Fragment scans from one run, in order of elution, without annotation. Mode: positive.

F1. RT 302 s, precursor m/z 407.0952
407.0961,100|351.1461,3|347.1606,31|311.2019,14|119.0337,13|102.0687,39

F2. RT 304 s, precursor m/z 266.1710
208.9258,47|195.1166,89|188.9122,38|182.1057,61|180.0930,66|176.8887,54|176.8600,37|158.8772,54|155.0841,38|143.0293,55|129.0699,100|117.9087,18|109.1281,3|109.0993,51|55.0531,72

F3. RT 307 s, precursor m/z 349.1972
334.2076,49|322.1438,11|305.1957,16|291.1848,8|289.1841,15|285.1855,100|277.1435,33|272.2657,14|270.0278,6|259.8654,13|247.1692,27|244.1498,7|241.0566,49|227.1380,16|227.1044,14|226.1742,9|226.1314,12|170.0971,27|169.0878,26|156.0733,28|147.1177,45|147.0643,35|131.0872,10|131.0690,24|107.0830,25|71.0491,14

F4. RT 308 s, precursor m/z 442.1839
442.1845,100|429.2283,23|425.1818,4|403.1446,19|399.1393,32|398.2189,4|394.1599,27|381.1715,9|349.8337,9|340.1443,3|323.1232,20|313.1631,8|274.1031,18|269.1089,13|256.1405,11|255.1343,30|156.1077,10|90.0618,20|88.0756,31

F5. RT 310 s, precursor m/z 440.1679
440.1678,100|425.1857,4|424.3374,9|392.1513,12|383.2083,4|382.1602,3|380.1768,9|367.8007,10|354.1307,5|349.1251,5|340.1134,5|338.1352,7|330.9000,11|329.8548,9|322.1003,21|321.1101,18|304.8530,4|290.1012,7|256.1389,4|255.1357,6|250.0656,3|203.0335,12|199.1117,5|103.0391,9|89.0624,8

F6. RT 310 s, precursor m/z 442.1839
442.1851,74|427.1418,11|426.1729,39|425.2914,35|425.2542,4|425.1763,100|424.1728,7|401.1275,61|385.1427,14|375.2104,65|367.8010,41|348.1451,19|331.0667,46|312.8711,27|292.1105,55|279.8230,67|275.1608,11|256.1359,63|255.1358,59|230.8905,14|221.1375,61|121.0999,25|101.0613,54|93.0686,20

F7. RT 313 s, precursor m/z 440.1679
425.2679,14|403.8327,33|401.2448,25|333.1505,33|323.8117,20|316.0716,21|277.8105,88|271.1021,16|233.8139,64|204.9949,84|169.0463,43|145.0973,9|122.9958,100|103.0398,37|89.0586,14|72.9371,72|71.0931,5

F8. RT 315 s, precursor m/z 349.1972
335.0619,15|319.7955,50|306.1062,45|305.1901,87|289.2139,37|275.2046,18|269.1879,56|263.1614,82|257.1894,100|249.1656,44|243.1725,31|243.1376,39|241.1933,37|239.1798,39|233.1149,27|223.1462,29|197.1307,71|192.0886,42|189.0917,27|183.1124,23|179.0685,35|171.1158,48|139.1116,70|135.0795,25|133.1029,51|121.0242,19|108.0884,40|90.9753,56

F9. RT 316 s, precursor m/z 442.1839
442.1833,81|424.1729,12|417.2961,5|417.2218,93|396.1870,16|394.1643,100|367.7993,25|324.1296,11|323.1227,51|309.1904,28|281.1093,67|270.1082,30|260.0882,20|231.0902,12|177.1461,2|177.1097,52|165.0338,21|164.9158,31|101.0584,64

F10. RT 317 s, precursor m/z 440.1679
440.1674,100|422.1523,11|411.1836,6|410.1976,1|410.1551,17|406.1607,6|398.0922,10|395.1390,15|382.1889,7|365.8059,7|349.3910,5|327.1217,15|321.1104,5|293.1207,20|266.8223,10|246.0736,34|219.1214,8|195.0486,6|190.0821,25

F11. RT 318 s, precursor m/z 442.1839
385.1458,20|332.8061,19|329.1136,68|312.1671,41|295.0813,15|276.0805,36|260.1761,30|256.0723,39|249.8115,45|245.1333,3|245.0617,100|199.1098,48|184.0746,29|148.9239,48|139.0837,31|73.0275,49

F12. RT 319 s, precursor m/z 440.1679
440.1668,100|424.1703,19|411.1556,33|397.1981,20|395.0901,19|394.7767,8|392.1472,25|375.1554,9|373.2267,8|368.7999,14|356.1852,15|348.1508,13|345.0775,22|321.1084,11|320.1517,18|315.1415,14|299.1230,38|297.1521,22|265.1358,23|255.1351,13|237.0718,34|229.0677,20|215.0876,14|211.1196,17|204.0715,14|192.0273,28|187.0982,15|92.0608,31

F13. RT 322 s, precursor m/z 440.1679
440.1703,100|434.2736,18|425.1735,8|398.2120,12|397.1557,8|368.8018,13|368.1431,16|356.1326,14|355.1374,14|349.1767,10|337.1341,7|335.0899,8|323.1291,22|311.1214,14|306.1075,7|291.1011,8|290.1014,16|279.0850,6|233.0817,10|204.0603,9|202.0268,12|194.1551,14|190.0437,15|177.0415,6|176.0309,20|166.0466,10|151.0733,15|147.0419,7

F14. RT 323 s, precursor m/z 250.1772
220.1252,14|196.9189,29|160.9151,40|136.0876,84|96.9226,55|84.9716,100|84.9593,63|57.0684,34

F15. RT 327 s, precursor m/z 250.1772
233.8976,41|232.8956,6|212.1050,41|209.8747,51|207.1144,41|206.8986,67|196.9010,11|193.0862,87|188.9094,36|183.1160,13|181.0868,20|157.0771,64|150.0976,65|95.1143,2|95.0846,82|84.0521,40|57.0696,100

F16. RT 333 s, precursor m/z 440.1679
440.1671,100|422.1568,10|411.1829,4|410.1551,3|402.7578,6|397.1482,8|396.1655,3|395.1774,11|394.1611,24|382.0996,4|381.1168,10|378.7865,7|360.1210,4|359.0444,17|340.1512,5|339.1431,4|329.2993,14|323.1252,26|307.1102,5|297.0729,11|295.1335,7|295.0944,8|290.0991,10|281.1099,12|271.0507,7|164.0331,4|148.0128,5|143.0697,14

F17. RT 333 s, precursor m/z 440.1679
385.7611,42|235.1761,3|235.1321,66|233.1290,64|226.0158,54|211.0788,16|203.8073,32|166.0777,64|131.0054,11|119.8750,30|86.0227,35|81.0686,80|79.0533,96|71.0861,27|57.0696,100

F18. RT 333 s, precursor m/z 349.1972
278.1261,28|261.1217,13|228.1529,28|200.1466,18|196.9450,83|191.1051,67|190.8531,57|186.9685,27|179.1047,31|178.0733,23|174.1035,52|158.0725,88|157.1025,4|155.0885,11|152.0010,62|148.0498,62|138.9244,15|133.0994,37|123.0785,26|109.1024,36|107.0839,75|95.0496,44|93.0714,28|86.0677,58|67.0548,18|57.0705,89|55.0555,100

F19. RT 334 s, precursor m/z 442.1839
442.1808,67|427.1813,23|414.1695,26|403.1408,23|397.1981,6|396.8298,6|394.1616,6|385.1710,20|382.9693,9|375.1553,8|373.1402,5|370.1204,29|367.7998,49|366.1607,29|360.1514,38|339.1151,15|324.7721,24|323.1235,68|323.0915,21|299.2802,8|291.0683,17|281.1151,13|209.1397,25|140.0314,33|114.9642,59|89.0594,100|64.9779,39

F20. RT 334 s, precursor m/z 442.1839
398.3403,2|398.2315,100|381.1697,22|363.1642,17|353.7578,17|350.7754,10|346.0877,41|339.1268,78|319.7216,12|295.1340,26|253.0689,11|251.1293,34|201.0136,35|182.1030,30|145.0641,54|114.0651,32|111.0824,26

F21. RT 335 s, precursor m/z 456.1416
456.1447,100|426.1326,9|421.2583,7|396.9619,31|393.1841,27|358.0853,23|331.1182,8|323.1599,57|323.1234,27|306.0758,10|131.0717,42|125.1177,4|125.0973,54|120.9685,3

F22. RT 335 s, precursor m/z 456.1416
318.0768,14|254.0411,44|234.8674,17|214.8677,61|194.0737,24|183.1895,4|183.1595,89|179.8314,24|154.0514,10|62.9814,32|59.0495,86|57.0346,100

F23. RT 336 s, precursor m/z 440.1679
440.1677,100|410.1575,4|355.1387,7|354.1301,11|339.1426,4|327.2259,3|323.1275,4|312.1253,4|299.1220,2|298.1359,3|290.1002,11|283.1278,6|255.1353,3|241.1182,4|239.0695,3|232.9057,3|217.0690,4|204.0616,3|199.1118,3|190.0469,4|177.0383,3|176.0313,5|173.0286,3|165.0333,2|160.0795,3|157.0281,3|123.0428,3|83.0863,4

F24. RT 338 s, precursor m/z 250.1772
237.1261,34|225.1484,16|209.1376,7|178.0787,26|167.1167,24|150.1261,3|150.1036,46|145.0764,3|145.0517,51|69.0332,100

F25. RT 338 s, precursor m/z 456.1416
425.1804,20|424.1686,48|395.8741,43|395.1711,22|394.1638,40|393.2687,16|392.1442,18|382.7639,8|377.1676,20|324.1237,27|323.1236,100|306.0757,18|291.1841,18|281.1105,24|255.1327,19|254.9632,12|247.1192,30|228.9352,5|218.0219,46|199.1080,37|113.0587,2|89.0595,18|73.0278,49|64.9786,34

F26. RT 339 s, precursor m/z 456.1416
410.9749,8|383.0817,37|300.1725,88|299.2083,27|275.1399,23|273.0661,30|255.1367,5|201.1167,75|165.0495,42|159.0808,26|122.0160,24|90.9754,100|71.0681,25|59.0487,59|57.0809,18|57.0706,66

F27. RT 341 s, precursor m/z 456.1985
456.2011,38|442.0885,6|441.8223,19|441.7990,61|440.3191,9|440.1899,29|425.1768,28|424.1711,62|394.1647,43|389.7463,24|375.1789,21|371.7920,5|370.0718,18|359.2587,6|341.2677,48|323.1316,12|306.0768,14|255.2363,3|255.1360,23|244.0567,35|177.1114,16|166.0484,35|141.0618,14|89.0611,100|58.9606,36

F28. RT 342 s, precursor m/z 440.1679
425.2961,22|362.1122,24|293.7953,35|284.8207,81|279.8041,100|277.8040,76|266.0891,18|247.0352,27|215.0502,31|200.1122,57|190.0517,4|184.0745,87|162.0139,28|161.0579,37|137.8838,88|135.9992,24|97.0136,25|89.0597,24

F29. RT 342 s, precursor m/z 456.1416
456.1441,57|428.1498,9|425.1758,27|424.1718,100|413.1308,22|411.1425,14|393.3513,13|356.1899,19|353.1422,5|327.1957,6|323.1263,29|319.1088,13|306.0651,46|192.0257,7|190.0472,25|147.0672,18|137.0617,20|101.0974,16|89.0551,9

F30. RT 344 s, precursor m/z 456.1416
456.1438,32|438.2208,13|425.1712,31|422.1990,12|416.2155,15|415.8341,2|407.0992,27|374.8000,12|373.1388,31|326.0714,14|323.1186,20|316.1297,29|266.2142,19|255.1355,72|228.0642,73|163.1098,13|153.0907,28|124.0353,77|89.0582,89|71.0872,100

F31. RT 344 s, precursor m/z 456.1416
227.0431,58|156.9399,22|135.0824,21|127.0875,33|87.9771,71|79.0530,29|69.0704,37|58.9605,100|58.0644,77

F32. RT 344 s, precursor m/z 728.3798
728.3821,100|696.3542,14|666.7784,40|654.9155,15|648.9296,26|638.6993,35|635.3871,54|589.5164,37|296.2189,76

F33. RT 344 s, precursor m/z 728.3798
714.2628,16|685.3749,46|670.2006,2|650.3102,20|649.4931,10|644.8114,9|553.3550,2|529.3418,36|490.6616,30|458.7267,54|420.1886,23|396.3047,27|395.3302,22|376.3211,44|374.2203,5|372.1772,47|318.3184,14|99.9871,18|89.0592,100|67.0550,53

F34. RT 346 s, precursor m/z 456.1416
441.2246,67|440.1818,14|424.1694,61|396.1728,7|390.8285,32|381.2033,8|381.1646,69|370.2072,9|351.0558,15|327.9317,9|323.1233,49|308.0795,50|306.0961,100|306.0707,95|291.1589,18|282.1215,6|255.1520,25|244.1902,67|177.1115,67|133.0851,34|131.1070,45|124.0349,38|95.0443,10

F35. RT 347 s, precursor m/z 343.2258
343.2292,73|327.1987,43|327.1277,29|314.1785,33|313.1803,100|311.2052,70|303.8674,49|299.8819,37|298.2235,35|297.2228,84|292.1290,26|270.7907,62|265.1955,31|227.1679,35|226.1670,69|225.1653,94|223.1523,38|212.1523,39|209.1293,57|199.1148,28|185.0931,29|184.1204,55|183.1177,68|177.1266,55|159.1174,32|159.0805,28|131.0871,56|89.0591,55

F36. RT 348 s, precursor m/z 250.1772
250.1784,26|233.9097,3|87.0414,29|79.0535,62|69.9956,72|69.0334,100

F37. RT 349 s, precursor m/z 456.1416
456.1421,100|441.2254,15|439.1974,39|438.1906,37|427.1816,17|425.6989,16|424.1801,24|415.1298,52|413.7569,10|408.1713,19|406.1619,16|394.1641,22|380.1872,9|379.1445,11|372.1103,25|371.1083,12|323.1312,16|319.0504,33|298.0973,35|275.0882,11|273.1852,59|239.1097,6|192.0307,41|179.0401,3|148.0856,33|133.0841,24|99.9895,29|89.0582,69

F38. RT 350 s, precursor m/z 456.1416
456.1449,69|442.1444,38|438.1881,34|434.9872,48|424.1752,9|406.1575,66|395.2261,17|394.1622,19|388.8833,27|384.8494,29|379.1911,9|367.0818,16|354.8029,34|326.8218,23|306.1263,79|270.1835,8|255.1367,27|192.0262,100|167.0487,52|146.0720,43|121.0841,19|117.0885,25|95.0840,63|89.0594,73

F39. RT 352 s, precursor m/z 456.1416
456.1424,88|439.1384,15|424.1724,51|413.1361,47|394.3069,9|393.1419,3|385.1696,51|380.2345,31|374.1669,80|372.8174,47|356.8206,33|355.1171,46|353.2305,16|339.1908,28|302.2209,34|275.0886,71|243.2119,62|199.1102,39|147.1137,21|146.0919,95|117.0678,100|95.0476,87

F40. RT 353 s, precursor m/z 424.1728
424.1730,100|396.1795,7|395.2048,10|388.1696,6|381.0635,3|341.7904,8|321.1033,3|320.0754,3|290.9113,8|282.1210,8|274.1046,33|266.0357,14|260.0891,8|259.0751,11|178.0509,10|144.0809,14|84.9598,20

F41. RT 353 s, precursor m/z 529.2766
529.2780,100|513.2788,1|496.0871,5|493.2346,8|485.2491,2|485.1879,9|475.2760,10|467.2619,21|453.1874,23|451.2071,4|422.9506,4|395.1763,20|276.2674,3|265.1677,2|204.0405,16|177.1108,24|89.0595,37|80.9531,11

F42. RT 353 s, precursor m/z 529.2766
529.2789,18|514.2881,23|434.8758,72|426.9890,52|419.2056,15|413.0949,17|413.0667,41|412.1635,62|406.7895,95|401.1918,32|386.8083,44|359.2166,14|354.1355,19|333.2580,16|320.1623,60|259.0919,100|205.1237,27|182.9442,71|178.0236,53|164.9199,23|157.1031,68

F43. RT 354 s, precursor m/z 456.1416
204.8067,100|164.8711,57|161.1086,47|156.0940,60|152.9575,3|107.0863,43

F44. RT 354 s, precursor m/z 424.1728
424.1765,100|407.1956,11|386.0907,8|368.1553,7|367.1217,7|363.1513,15|312.8797,4|311.1475,6|274.1013,8|273.0973,4|271.1356,12|253.1133,15|234.0803,6|225.0920,9|192.0260,3|166.0472,16|164.0305,7

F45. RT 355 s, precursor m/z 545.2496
545.2577,65|531.2577,21|528.3924,5|528.3600,23|507.0214,8|504.0113,27|492.3392,12|317.0977,5|243.9700,6|191.0937,10|133.0851,46|103.0394,100|99.0422,33|97.0630,44

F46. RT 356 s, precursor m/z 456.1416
456.1427,100|438.8002,4|427.1416,1|417.1600,3|407.2189,1|407.1707,4|399.1396,5|395.1651,3|392.8197,12|391.1610,1|381.1638,4|377.0940,4|371.1101,1|369.1317,2|356.1223,13|330.1605,9|306.0730,5|273.0789,2|235.1184,11|229.0478,4|144.0770,13|143.1530,2|112.0345,8|64.9768,4

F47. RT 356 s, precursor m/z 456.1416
307.1323,38|161.0962,93|145.0625,68|145.0307,37|109.0989,59|107.0757,64|58.9976,2|58.9607,100

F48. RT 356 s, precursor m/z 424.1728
424.1746,100|409.1451,1|382.2111,7|381.1435,1|363.1521,4|358.9392,4|350.1369,6|342.1671,5|304.0413,10|281.1159,9|277.7974,2|270.0740,2|259.0765,7|241.1089,6|236.1904,4|233.0758,14|166.0505,1|165.0412,7|107.0321,5

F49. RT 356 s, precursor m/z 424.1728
194.0748,27|177.0231,23|144.0867,100|123.0543,42|121.1415,4|121.1003,100

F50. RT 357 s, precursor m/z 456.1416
456.1436,100|429.1396,2|422.2498,2|410.3177,2|385.8545,2|373.1172,2|370.3593,2|370.0782,3|366.1086,6|344.8530,3|319.3384,1|308.0735,1|276.0953,7|267.1363,4|261.1440,3|252.0837,7|239.1044,3|193.0148,2|174.0993,2|138.1353,6|133.0846,3|87.0860,1|58.0647,8

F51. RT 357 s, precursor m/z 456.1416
200.0286,9|190.8533,13|109.0778,100|90.9747,28|84.9591,24|69.0330,55

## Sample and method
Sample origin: Tolypocladium inflatum
Mass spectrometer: 6545 Q-TOF LC/MS
Preparation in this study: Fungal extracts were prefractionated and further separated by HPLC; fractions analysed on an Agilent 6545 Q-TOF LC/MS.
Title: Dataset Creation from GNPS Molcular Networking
